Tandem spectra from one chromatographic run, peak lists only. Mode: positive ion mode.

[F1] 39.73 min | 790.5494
103.081 3
114.124 2
184.071 100
185.074 12
186.075 4
247.025 2
247.246 3
294.158 3
307.353 3
310.716 3
444.657 2
512.163 3
526.358 3
605.543 4
635.558 3
715.462 3

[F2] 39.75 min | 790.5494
184.086 4
185.040 5
337.360 4
406.349 5
433.237 3
461.059 3
488.209 3
509.557 3
572.282 3
578.301 5
591.352 15
601.573 3
604.575 4
605.598 100
606.414 7
607.806 4
617.897 3
649.452 6
695.177 4
697.237 3
703.599 5
731.547 16
734.235 5
744.730 3
769.871 3
772.503 10
773.318 4
781.579 5

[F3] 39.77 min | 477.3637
179.175 3
221.129 6
222.146 5
239.019 4
295.164 4
296.248 4
311.221 5
321.234 5
333.277 8
343.208 4
365.265 6
370.172 11
381.099 5
392.167 16
395.323 5
403.493 5
405.250 4
413.952 4
417.282 7
419.104 11
421.107 4
433.162 5
434.427 7
444.304 11
458.688 24
459.494 60
460.251 100
468.490 5

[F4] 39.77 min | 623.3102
147.115 2
159.078 2
160.082 1
184.071 29
185.075 5
215.140 3
216.144 3
223.049 2
224.052 2
271.201 4
272.206 8
273.208 4
279.112 2
280.114 4
281.117 2
335.171 2
336.175 4
337.179 3
379.093 2
433.149 3
434.152 10
435.154 11
454.117 3
455.124 3
510.182 5
511.184 10
567.241 2
623.309 100

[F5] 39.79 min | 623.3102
184.112 9
241.177 2
242.252 4
243.148 2
255.151 3
271.268 7
272.215 9
273.204 3
280.155 4
295.245 2
296.134 2
335.272 11
336.223 9
337.240 10
351.130 4
352.158 2
379.163 2
433.173 3
434.131 6
435.152 8
483.138 2
510.318 27
511.237 26
566.246 20
567.272 100
568.011 9
605.566 4
606.406 4

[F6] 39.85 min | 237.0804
116.967 100
118.982 1
134.977 10
152.987 3
195.034 83
237.081 3

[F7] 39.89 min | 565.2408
104.106 15
117.009 100
147.019 37
147.115 14
159.079 17
165.030 9
175.013 7
193.039 5
195.034 12
213.161 7
215.140 34
223.049 90
241.059 12
243.172 7
251.043 20
271.202 36
279.111 48
297.121 7
307.105 36
317.090 6
321.025 35
335.174 9
363.168 20
377.086 34
397.054 23
453.117 37
509.178 42
565.240 88

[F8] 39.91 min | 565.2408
215.151 4
241.299 3
271.209 6
279.173 3
307.123 2
309.287 1
335.220 10
363.251 1
371.043 12
423.456 3
424.489 4
453.092 5
469.846 2
477.560 2
479.386 2
503.368 2
505.273 2
507.327 2
509.203 100
510.416 2
529.305 1
530.281 1
531.207 2
535.287 4
546.570 5
547.442 20
548.436 15
555.976 2

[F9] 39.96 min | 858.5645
184.038 62
434.177 13
500.567 15
501.352 19
521.228 14
557.224 12
565.455 15
576.474 19
636.376 13
637.758 17
639.947 15
651.639 12
673.604 100
697.581 12
698.373 17
758.637 12
761.646 15
771.637 94
773.380 17
776.028 12
783.474 12
799.644 47
800.705 13
816.075 12
823.556 22
840.788 93
841.627 28
856.986 20

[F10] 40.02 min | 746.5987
184.030 100
185.042 3
339.303 3
390.268 3
406.314 1
461.289 1
463.257 2
472.127 1
547.459 6
561.678 3
604.562 2
605.546 17
631.654 2
644.622 2
649.597 2
661.511 2
683.423 2
686.499 2
687.564 5
688.826 4
691.455 2
701.708 2
703.422 4
704.413 3
711.379 2
725.517 2
728.500 13
729.604 11

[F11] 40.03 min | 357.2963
95.085 5
114.978 4
115.038 65
118.085 4
128.950 4
158.822 4
209.910 4
227.922 36
237.918 10
247.155 3
267.965 22
269.127 4
276.811 7
287.002 16
296.329 4
309.067 3
315.093 3
316.854 80
326.849 26
338.338 21
339.341 100

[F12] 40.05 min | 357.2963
93.019 1
113.135 7
114.968 26
133.029 16
148.086 2
149.053 3
163.121 1
195.115 1
208.986 2
227.049 14
243.037 2
245.174 100
257.028 3
265.191 3
269.287 2
272.963 2
279.240 2
293.998 4
295.081 3
297.129 4
297.984 2
299.070 4
304.083 2
313.124 2
315.228 2
339.344 49
340.160 10
341.231 2

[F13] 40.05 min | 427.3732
97.100 2
101.058 53
111.043 100
129.053 67
142.088 2
147.064 4
147.945 2
165.089 5
178.898 2
187.122 2
189.901 2
194.994 2
210.987 2
237.956 2
265.069 3
269.208 6
279.085 3

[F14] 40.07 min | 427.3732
111.036 4
128.968 12
141.099 2
269.126 100
287.137 24
315.304 1
324.182 1
353.244 2
371.259 1
409.229 6
410.306 4

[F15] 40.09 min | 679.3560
183.986 80
185.093 31
186.016 7
267.128 10
316.275 9
331.183 6
335.275 6
337.152 5
469.425 6
477.213 9
494.389 9
505.406 7
529.488 6
536.404 9
544.105 9
547.648 7
551.317 6
561.416 8
579.695 9
601.739 12
620.541 5
621.729 6
643.339 6
644.825 7
652.544 6
661.535 99
662.537 100
670.455 11

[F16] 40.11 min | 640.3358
195.026 23
205.096 23
280.230 42
368.279 28
407.410 23
432.291 18
449.191 20
450.171 34
516.443 29
518.440 15
524.084 27
526.223 26
528.221 30
542.108 15
544.187 31
552.334 23
562.464 28
563.583 32
579.475 25
580.388 32
583.456 49
584.404 100
596.844 18
601.931 25
617.221 14
621.380 20
622.311 89
623.283 76

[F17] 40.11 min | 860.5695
150.811 4
184.071 86
185.074 11
186.074 5
207.996 7
252.266 18
264.265 100
270.737 3
274.910 3
282.277 8
453.918 4
466.043 4
518.487 18
520.501 8
527.920 4
536.495 7
538.104 4
628.725 4
730.373 3
773.500 20
784.197 4
813.984 4

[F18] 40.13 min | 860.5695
264.291 12
283.082 8
411.097 7
492.102 9
506.604 11
518.594 74
520.674 7
531.729 6
536.523 59
548.185 6
550.232 11
600.582 6
619.997 11
627.265 9
673.617 6
675.646 48
691.274 7
698.596 55
763.789 7
773.666 100
775.324 24
800.546 6
803.423 6
811.291 6
816.803 17
829.147 6
842.576 30
843.827 14

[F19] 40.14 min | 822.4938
184.071 6
219.171 4
343.158 1
386.164 49
604.328 49
639.490 2
822.492 100

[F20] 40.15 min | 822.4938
386.146 37
604.343 100
605.468 1
735.646 1
762.841 1
763.611 6
804.460 3

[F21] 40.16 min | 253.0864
90.916 4
95.085 20
97.100 3
108.925 100
109.100 15
116.967 74
119.084 5
121.100 5
123.079 5
123.115 8
126.936 11
132.961 30
133.098 5
135.115 4
137.094 5
137.107 4
139.086 4
150.954 19
168.982 78
193.000 8
195.033 39
196.167 9
197.117 5
211.012 4
229.921 31
235.200 6
239.915 8
240.852 3

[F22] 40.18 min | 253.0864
121.113 3
123.131 3
137.040 1
147.058 4
151.128 5
153.167 2
165.203 5
168.973 7
174.945 2
177.003 9
179.096 2
181.182 1
191.087 3
193.076 33
195.001 100
196.077 7
204.995 1
207.202 13
209.216 4
211.001 62
217.196 19
218.253 2
225.166 6
235.163 73
236.045 3
246.037 2

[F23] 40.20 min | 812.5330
184.050 8
207.905 94
399.185 5
454.407 8
493.602 4
533.352 6
594.235 9
605.653 99
613.691 7
616.148 5
627.619 62
629.334 13
632.559 7
633.499 4
672.585 13
714.606 47
725.628 100
727.528 5
737.773 6
750.797 4
753.563 36
754.677 8
769.402 7
771.398 6
776.200 4
781.552 4
794.499 21
795.497 17

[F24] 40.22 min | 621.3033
271.296 2
321.033 1
335.174 2
363.202 1
377.095 5
433.157 2
453.217 1
509.238 16
565.265 100
565.872 3
591.439 4

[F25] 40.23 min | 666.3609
91.009 2
113.922 2
139.949 2
146.979 2
184.071 44
211.785 2
223.049 3
262.305 2
271.202 6
279.111 8
311.289 3
335.172 8
386.965 2
403.216 2
433.149 5
453.118 7
509.178 31
542.483 8
565.240 14
600.090 2
601.576 2
621.302 100

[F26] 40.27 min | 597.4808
157.112 4
175.112 4
197.164 3
201.223 6
203.061 10
213.245 4
217.261 3
237.151 5
269.328 8
292.032 5
309.255 6
311.206 100
313.270 74
337.345 6
341.259 4
343.285 6
395.398 4
409.228 4
497.086 4
521.459 5
523.577 6
536.530 5
537.233 10
538.570 8
539.344 10
553.961 3
555.061 4
579.401 15

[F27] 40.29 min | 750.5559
184.027 100
184.950 1
361.284 2
364.324 3
387.325 2
390.316 5
468.521 1
478.515 2
493.536 1
494.388 2
512.429 3
524.333 1
549.503 1
565.501 2
652.643 1
665.085 2
676.419 2
687.911 2
690.648 2
691.573 2
701.489 1
705.874 2
707.495 1
714.103 1
719.956 1
732.431 11
733.608 2

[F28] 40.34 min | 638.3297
153.995 1
311.296 4
312.695 1
371.279 2
387.361 2
410.196 1
479.330 1
496.392 1
500.507 1
525.798 4
540.172 1
555.937 1
560.050 1
565.374 1
577.737 2
578.359 2
581.406 20
582.285 87
583.317 3
593.607 1
620.475 9
621.319 100
622.430 2
629.996 3

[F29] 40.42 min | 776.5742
184.011 100
375.354 5
421.269 5
436.304 5
455.804 4
481.335 5
492.464 8
493.343 4
504.411 4
522.531 5
581.382 6
583.413 5
588.551 9
591.626 22
592.270 4
635.523 8
648.701 8
689.538 10
691.305 4
716.505 4
717.695 22
732.333 7
733.798 10
744.670 4
749.228 6
758.567 53
759.487 6
766.724 23

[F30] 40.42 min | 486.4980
91.053 2
212.234 2
240.265 2
394.436 12
395.439 3
486.497 100

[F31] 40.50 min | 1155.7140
570.104 20
662.443 7
780.489 10
802.904 5
803.872 20
816.578 10
821.239 9
851.152 7
854.642 14
873.321 19
945.874 9
949.389 12
1007.335 8
1026.602 13
1068.829 11
1070.401 10
1080.910 4
1092.262 3
1096.822 9
1099.486 100
1116.261 20
1138.156 29

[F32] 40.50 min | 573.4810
91.053 12
93.069 31
95.084 100
97.064 5
97.100 19
105.069 10
107.084 24
109.100 64
111.079 8
111.116 10
119.084 17
121.100 66
123.115 38
133.099 18
135.115 51
137.131 19
147.115 10
149.130 23
161.131 12
163.146 14
175.146 5
219.209 9
237.216 8
263.234 9
409.327 5
517.350 5
521.207 5
573.480 82

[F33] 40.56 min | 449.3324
143.178 3
171.153 3
237.174 4
269.187 4
289.254 3
295.126 3
307.119 5
313.346 3
319.305 5
331.305 5
336.018 3
345.173 6
360.921 3
375.360 3
385.155 3
389.182 22
390.351 13
391.305 6
393.091 100
404.020 8
405.263 24
407.128 8
413.447 14
417.197 6
421.318 7
431.268 65
432.223 26
440.659 9

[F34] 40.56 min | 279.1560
109.100 19
123.115 8
135.116 9
149.022 100
223.049 21
243.208 8
249.945 7
261.158 9
261.177 8
261.217 27

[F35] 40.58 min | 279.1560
71.070 2
95.056 2
137.108 2
148.988 21
155.080 2
161.097 1
167.042 19
175.091 2
177.165 4
181.109 3
203.161 3
204.998 100
207.255 2
208.076 1
219.052 3
223.026 2
233.245 4
237.108 4
238.049 2
243.199 3
251.095 2
261.262 21

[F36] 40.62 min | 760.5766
184.019 100
185.057 1
281.036 2
282.083 1
283.091 3
429.077 1
431.128 2
496.351 9
504.369 4
505.104 3
506.152 1
522.381 19
575.623 6
577.847 1
601.616 2
619.590 5
675.027 1
700.573 2
717.368 1
742.630 20
743.657 5
749.055 1

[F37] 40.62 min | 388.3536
95.085 1
105.069 32
122.095 57
284.291 1
388.353 100

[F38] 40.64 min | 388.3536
103.075 2
105.027 45
122.055 76
137.084 1
226.266 1
237.290 1
273.275 1
283.296 1
303.045 1
317.144 1
328.233 1
343.128 2
352.268 1
353.334 1
370.309 8
371.292 43
388.351 100

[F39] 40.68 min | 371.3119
111.056 3
128.985 28
147.009 22
161.134 1
195.001 6
241.088 28
259.122 100
268.315 3
283.170 3
294.979 5
311.139 5
313.131 1
328.986 33
330.121 2
353.183 13
354.431 5
355.100 25
362.179 1

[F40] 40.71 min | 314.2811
89.040 7
122.908 6
129.077 7
151.034 8
152.009 12
156.023 11
166.040 14
180.183 13
187.018 17
195.007 10
197.217 33
205.134 31
206.015 35
208.085 25
219.260 13
226.136 9
233.937 22
236.164 11
240.236 46
241.119 9
254.234 42
256.244 29
267.823 82
270.246 38
272.959 8
279.220 18
296.218 84
297.335 100

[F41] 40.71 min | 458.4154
95.084 1
98.096 4
116.106 9
133.084 2
156.137 5
165.089 1
174.147 83
291.225 1
315.177 1
325.306 49
339.281 1
440.406 2
458.415 100

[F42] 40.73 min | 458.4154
98.121 2
174.092 29
235.952 2
306.291 2
325.291 100
326.338 9
328.145 2
339.305 7
347.130 2
351.174 2
355.156 3
360.096 2
373.053 6
382.266 2
395.131 2
398.103 6
399.047 2
400.042 2
405.233 3
414.216 2
417.310 4
428.483 2
439.730 3
440.396 24
441.362 63
442.028 3
448.782 2
449.959 3

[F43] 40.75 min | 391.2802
113.104 22
148.952 73
167.057 18
251.008 2
260.989 20
279.120 100
373.298 4
374.081 1

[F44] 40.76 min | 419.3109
71.065 4
85.119 7
113.146 2
127.042 44
141.159 2
148.916 15
166.975 1
261.210 3
265.271 1
273.929 3
275.058 100
279.178 1
289.176 4
293.105 32
401.351 4

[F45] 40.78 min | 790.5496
183.999 35
198.900 7
340.024 8
355.169 5
433.347 11
435.239 6
486.222 4
504.997 8
513.608 6
541.360 5
550.118 9
591.389 43
605.656 100
607.365 8
641.447 5
649.576 15
670.517 6
675.328 10
678.562 6
682.314 11
692.460 7
704.543 10
723.798 6
731.386 24
734.631 13
746.422 5
747.435 9
772.630 15

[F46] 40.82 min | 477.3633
193.148 4
238.226 2
299.719 2
305.159 2
308.225 2
313.083 3
319.369 2
325.204 2
326.285 2
329.203 3
369.225 5
370.283 8
370.941 2
379.118 4
405.271 4
414.470 2
417.388 10
419.210 6
420.407 2
421.227 4
429.249 3
438.457 2
441.443 2
444.116 4
447.397 3
459.379 43
460.280 100
468.482 4

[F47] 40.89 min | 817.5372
184.179 3
279.296 2
283.208 3
313.254 3
407.349 5
431.328 4
433.253 22
459.457 5
461.475 2
462.328 2
464.347 2
474.653 1
479.286 3
481.270 3
505.303 100
506.179 3
507.189 5
539.368 1
632.612 4
688.443 2
698.567 3
730.750 2
732.537 3
744.553 2
758.596 4
785.371 2
799.722 18
800.532 4

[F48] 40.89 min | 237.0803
116.967 100
118.982 1
134.977 11
152.987 3
195.034 80
237.081 3

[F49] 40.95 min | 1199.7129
336.010 16
337.204 5
473.284 5
538.193 4
637.294 6
639.482 4
724.577 4
790.656 2
884.733 10
885.690 3
886.668 37
887.548 5
904.339 3
910.765 1
1024.611 3
1053.721 7
1087.469 2
1098.363 3
1112.828 6
1114.872 9
1139.584 4
1143.419 2
1165.073 6
1166.481 2
1181.692 100
1185.289 9
1190.175 7
1199.696 9

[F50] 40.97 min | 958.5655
227.207 38
256.280 45
353.241 25
603.268 30
615.416 27
623.698 29
659.086 25
676.577 21
694.578 23
701.526 26
720.453 22
809.580 31
814.742 28
838.144 40
839.709 25
840.681 28
871.033 23
871.690 100
873.593 87
874.868 28
896.617 34
898.591 42
900.328 38
913.866 23
915.458 37
927.792 75
940.532 55
941.386 37

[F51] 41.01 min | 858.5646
184.035 63
185.039 9
327.031 10
445.395 7
489.542 8
503.453 18
530.495 17
545.472 6
592.129 14
598.507 10
631.468 9
651.562 18
658.301 8
673.579 75
674.726 7
699.766 13
711.511 6
760.611 14
771.598 100
773.808 38
792.886 26
798.495 27
799.547 27
802.483 21
822.253 7
826.374 12
840.555 64
841.515 62

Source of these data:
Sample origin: Homo sapiens
Mass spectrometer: LTQ Orbitrap Velos
Material: cultured lung cells, lipid extract
Method: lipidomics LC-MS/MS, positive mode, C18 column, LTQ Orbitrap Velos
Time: 24 h
Extract: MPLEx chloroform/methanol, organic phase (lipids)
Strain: Calu-3
Treatment: pandemic H1N1 influenza virus (Cal04)
Data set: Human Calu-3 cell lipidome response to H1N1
